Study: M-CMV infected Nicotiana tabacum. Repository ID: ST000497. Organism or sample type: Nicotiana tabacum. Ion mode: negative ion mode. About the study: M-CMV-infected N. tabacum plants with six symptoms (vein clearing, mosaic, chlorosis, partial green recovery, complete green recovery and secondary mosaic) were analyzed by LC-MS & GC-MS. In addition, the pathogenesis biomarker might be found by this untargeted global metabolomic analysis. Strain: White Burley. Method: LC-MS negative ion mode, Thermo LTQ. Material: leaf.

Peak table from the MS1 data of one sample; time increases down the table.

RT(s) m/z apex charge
297 717.3 8.3e2 -
297 617.2 7.3e2 -
297 442.3 6.7e2 -
297 414.2 6.5e2 -
297 702.3 6.4e2 -
298 287.0 2.4e3 -
298 715.4 2.2e3 -
298 263.2 1.6e3 -
298 238.3 1.6e3 -
298 689.4 1.2e3 -
298 623.4 1.1e3 -
298 502.9 9.6e2 -
298 584.4 7.6e2 -
298 404.2 6.5e2 -
298 437.2 2.3e3 -
298 873.7 1.6e3 -
298 461.4 1.4e3 1
298 545.3 1.2e3 -
298 668.6 1.2e3 -
298 212.2 1.2e3 -
298 418.9 9.3e2 -
298 259.1 8.8e2 -
298 690.4 8.7e2 1
298 520.7 7.2e2 -
298 434.4 6.2e2 -
299 265.0 4.9e3 1
299 569.1 1.4e3 -
299 519.2 1.2e3 -
299 981.3 1.0e3 -
299 507.2 9.0e2 -
299 591.3 7.4e2 -
299 386.4 6.4e2 -
299 524.4 6.3e2 -
299 281.2 2.1e3 -
299 551.2 1.2e3 -
299 563.5 1.1e3 -
299 753.4 8.7e2 -
299 603.5 7.9e2 -
299 525.2 7.8e2 -
299 391.0 7.1e2 -
